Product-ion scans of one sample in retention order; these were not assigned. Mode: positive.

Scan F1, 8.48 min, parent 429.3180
169.046:14 185.976:12 212.000:6 215.974:7 223.068:8 259.213:9 278.083:11 309.668:9 317.955:11 342.778:6 373.232:9 386.020:8 418.846:6 429.319:100

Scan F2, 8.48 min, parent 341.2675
105.036:7 166.870:7 185.903:6 208.020:8 223.055:4 302.958:8 341.266:100

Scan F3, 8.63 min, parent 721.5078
246.965:9 260.014:8 267.114:10 275.120:7 323.074:6 331.165:7 493.333:8 499.168:8 512.030:4 514.186:5 528.245:7 630.920:6 633.060:5 636.725:5 638.959:9 639.135:8 641.103:7 645.451:5 651.400:8 657.080:7 661.771:4 664.273:5 688.326:5 705.322:11 717.938:9 721.508:100

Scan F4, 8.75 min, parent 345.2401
80.950:4 117.033:4 188.083:6 193.995:2 209.006:3 209.042:5 223.945:3 249.074:5 264.969:5 279.923:5 285.016:2 289.209:3 292.181:3 301.048:4 304.018:4 315.165:3 320.110:4 321.106:5 327.955:3 328.259:3 328.938:3 337.188:2 345.236:100

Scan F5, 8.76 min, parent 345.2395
95.088:7 131.060:4 133.102:4 139.076:16 174.983:4 178.059:7 181.013:6 183.044:8 199.868:5 216.036:3 225.109:7 225.146:4 227.033:3 249.009:7 251.077:8 269.178:4 295.178:4 302.215:3 333.120:5 337.942:3 341.197:3 345.241:100

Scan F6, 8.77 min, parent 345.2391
85.100:10 87.978:8 115.008:15 134.015:10 139.068:11 166.125:15 194.050:8 216.903:9 225.037:8 250.107:5 251.082:11 263.136:11 269.178:7 275.179:11 284.097:9 299.980:13 303.017:6 307.151:16 309.870:7 312.103:9 317.832:10 319.940:9 320.953:8 322.063:8 324.036:8 324.267:7 327.084:6 327.209:13 327.261:8 328.105:9 332.340:14 345.242:100

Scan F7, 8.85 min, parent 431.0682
86.097:11 91.051:9 117.092:12 140.077:10 159.009:10 167.056:10 182.016:11 201.042:9 225.043:8 245.144:9 251.169:14 258.207:7 266.110:12 293.177:11 299.056:8 307.827:8 311.294:30 315.914:11 319.077:8 326.960:18 327.967:21 343.153:10 344.974:100 345.938:11 345.974:10 346.971:28 359.091:12 363.900:16 364.274:8 372.915:11 373.992:14 415.036:87 416.037:42 417.031:37 418.038:9 418.087:8

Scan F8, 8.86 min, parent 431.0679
91.058:7 154.123:6 175.130:6 181.077:7 193.124:14 225.045:8 225.107:6 247.050:6 261.030:10 265.074:6 275.124:6 311.288:7 314.929:5 320.882:6 326.953:13 328.075:9 331.304:7 343.930:9 344.970:38 345.974:12 346.975:17 347.886:7 359.022:6 374.178:9 387.826:6 388.055:6 391.161:6 395.454:9 405.142:6 415.038:100 416.039:43 416.954:5 417.035:48 421.112:6 427.965:6 428.294:8

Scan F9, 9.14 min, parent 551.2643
145.124:4 146.121:3 178.012:3 189.115:4 203.161:3 221.113:3 237.143:5 264.032:3 268.934:4 280.923:5 344.923:3 350.176:3 368.941:3 376.174:3 392.203:4 405.200:4 407.215:3 408.064:4 430.140:3 430.991:4 431.187:4 433.243:4 435.216:8 436.202:3 463.213:12 465.969:4 479.248:5 483.908:3 494.265:3 528.496:5 528.807:5 533.245:9 534.262:7 540.105:3 549.254:4 551.265:100

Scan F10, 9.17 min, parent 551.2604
87.080:10 118.013:9 177.049:8 212.917:10 227.114:11 231.977:10 249.906:10 275.099:8 281.146:10 346.916:11 366.432:8 393.200:7 403.184:7 405.395:10 419.229:7 430.175:8 431.946:9 434.240:9 435.220:10 445.227:10 447.223:9 448.183:10 448.221:8 449.204:7 461.498:12 477.263:11 478.219:10 494.261:8 512.892:8 519.496:12 521.236:20 522.267:15 533.252:14 533.392:8 549.254:25 551.264:100

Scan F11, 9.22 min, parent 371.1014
91.054:16 95.015:7 143.092:10 152.022:8 167.052:17 234.097:8 267.006:9 268.976:5 281.054:10 282.299:7 283.044:5 285.007:26 286.018:11 299.048:14 314.706:9 355.018:6 355.070:100 356.071:34 357.087:12 357.222:6 357.427:5

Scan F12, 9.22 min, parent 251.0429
75.026:9 97.991:7 130.989:7 149.043:7 160.015:18 167.051:7 169.033:6 184.931:10 188.976:7 209.004:8 225.044:19 226.051:10 228.025:6 242.013:4 243.006:18 246.975:12 251.040:100

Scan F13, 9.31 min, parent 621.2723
182.968:13 192.888:9 274.933:8 351.923:9 380.670:8 389.141:10 401.167:9 402.197:9 415.981:9 416.165:9 419.250:14 430.187:13 431.227:15 433.187:8 433.990:17 444.117:8 444.172:11 446.203:8 452.177:9 457.240:9 462.191:10 475.233:8 476.214:14 487.208:8 488.098:9 491.198:14 491.240:12 495.265:8 503.240:19 521.250:15 547.209:11 548.210:24 549.250:11 585.984:9 606.470:8 621.269:100

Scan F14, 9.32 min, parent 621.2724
107.009:3 181.093:4 326.158:2 353.012:3 402.168:3 419.231:4 421.654:2 432.231:2 433.298:2 445.207:3 447.216:3 459.275:3 462.294:3 467.814:2 498.880:3 503.056:3 504.751:2 511.304:2 519.255:4 521.249:4 523.270:4 524.051:3 533.663:3 537.414:2 540.040:2 540.823:3 547.231:5 554.376:7 554.699:2 554.878:4 559.386:2 563.826:2 583.917:2 593.281:10 602.774:3 621.274:100

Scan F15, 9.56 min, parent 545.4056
141.000:5 159.039:5 229.008:4 234.902:3 347.985:5 349.893:5 364.874:4 435.937:5 466.177:6 487.762:7 504.225:3 507.485:6 519.999:6 543.457:4 545.406:100

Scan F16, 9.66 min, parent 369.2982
166.931:6 180.070:6 195.970:8 223.063:4 225.048:12 226.040:5 243.883:12 248.124:9 251.177:6 266.985:7 276.937:7 277.111:4 325.005:7 327.977:6 333.811:9 336.389:12 359.800:10 366.976:9 369.294:100

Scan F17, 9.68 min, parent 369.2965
95.012:8 147.115:9 164.115:5 192.005:6 208.033:7 223.066:10 227.045:7 228.039:5 369.296:100

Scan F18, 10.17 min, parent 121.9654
80.949:5 98.965:5 102.940:6 114.980:6 121.966:100

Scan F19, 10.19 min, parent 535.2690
209.083:5 210.115:6 225.108:3 279.922:3 318.054:4 330.947:5 340.172:3 370.144:5 386.838:5 388.189:6 390.179:6 403.184:3 405.207:14 411.831:5 417.169:4 418.187:4 419.259:3 420.231:6 430.167:3 432.192:4 433.202:21 433.239:7 434.202:9 434.244:5 435.258:4 436.256:5 447.253:7 448.224:4 460.203:3 463.196:3 505.219:3 506.257:3 507.278:24 532.351:6 533.172:7 535.271:100

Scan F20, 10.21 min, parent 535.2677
285.128:3 299.134:4 375.158:3 391.163:3 391.194:3 403.325:4 404.197:4 406.209:4 418.135:4 419.182:3 419.222:8 420.229:3 421.168:4 421.230:3 432.232:3 432.928:3 433.143:3 433.200:7 434.208:10 434.240:9 435.257:8 444.738:4 447.214:16 447.260:2 448.213:3 461.256:3 463.220:4 463.284:3 490.801:3 506.199:5 507.275:5 508.278:4 517.272:3 531.850:4 533.152:3 535.270:100

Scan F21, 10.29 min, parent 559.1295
140.897:3 158.966:4 208.995:8 300.060:3 302.009:4 345.826:4 347.890:4 372.084:3 374.088:5 415.126:5 500.163:3 545.334:8 559.132:100

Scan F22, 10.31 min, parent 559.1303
223.060:1 224.055:1 225.054:1 244.165:1 268.997:1 287.004:1 299.034:1 301.066:1 348.067:1 356.069:1 357.064:1 371.098:1 372.095:1 373.094:1 374.091:1 375.090:1 503.039:1 559.130:100

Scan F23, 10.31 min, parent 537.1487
91.058:8 149.044:6 167.057:6 209.014:14 223.063:46 224.068:19 225.043:93 226.042:12 227.023:9 250.976:4 252.969:4 266.999:22 268.978:14 281.053:6 283.031:11 285.013:61 286.013:12 287.012:12 297.085:12 299.062:46 300.023:4 300.059:13 301.053:9 303.021:9 305.021:5 339.035:5 355.066:100 356.070:37 357.070:19 359.029:5 371.100:79 372.105:31 373.103:19 374.098:6 535.271:9 535.310:7

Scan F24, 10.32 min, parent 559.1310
223.063:1 225.045:1 225.063:1 268.991:1 287.006:1 299.059:1 299.082:1 300.075:1 301.057:1 355.066:1 356.070:1 357.069:1 371.101:3 372.103:2 373.101:3 374.094:1 559.131:100

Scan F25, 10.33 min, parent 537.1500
207.028:9 209.016:8 223.064:76 224.063:21 225.042:86 226.046:13 227.020:9 240.950:5 265.015:9 267.001:27 267.996:8 268.979:12 269.978:6 270.974:6 281.051:11 283.033:14 284.033:8 285.008:100 286.013:14 287.005:15 297.080:9 299.062:84 300.061:15 301.055:19 303.017:7 344.982:5 355.069:91 356.070:32 357.067:20 358.069:6 359.024:5 371.100:82 372.103:35 373.098:28 374.088:11 375.087:5

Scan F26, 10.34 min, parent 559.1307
223.062:2 225.058:1 287.004:1 298.084:1 299.077:1 301.057:2 355.072:1 357.063:1 371.100:4 372.099:2 373.099:4 374.099:1 559.132:100

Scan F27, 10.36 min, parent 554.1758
135.970:7 167.053:8 207.055:11 209.008:9 209.037:18 209.946:11 211.005:12 223.062:100 225.044:62 226.046:11 227.041:26 228.039:8 256.964:9 265.013:11 268.007:11 281.051:15 283.048:11 285.015:9 286.008:15 291.979:12 298.084:14 299.070:36 327.131:10 355.066:25 356.068:19 357.068:9 359.023:8 360.019:8 371.101:46 373.107:8 434.056:12 475.296:11 504.088:8 505.102:7 529.479:9 537.169:7

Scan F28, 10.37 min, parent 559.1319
225.060:2 227.044:2 253.101:2 266.994:4 298.075:2 300.067:3 322.670:4 373.098:6 374.104:5 449.685:2 504.967:2 508.895:3 516.762:2 555.462:4 559.128:100

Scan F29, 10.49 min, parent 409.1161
172.991:12 177.054:7 225.068:6 268.989:4 273.107:10 285.037:9 290.304:5 300.071:9 407.257:11 409.113:100

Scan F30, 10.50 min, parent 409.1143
112.996:10 309.804:5 328.408:12 409.113:100

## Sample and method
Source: Citrus sinensis
Acquired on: maXis 4G
Material: leaf
Strain: Valencia orange
Extract: ethanol
Data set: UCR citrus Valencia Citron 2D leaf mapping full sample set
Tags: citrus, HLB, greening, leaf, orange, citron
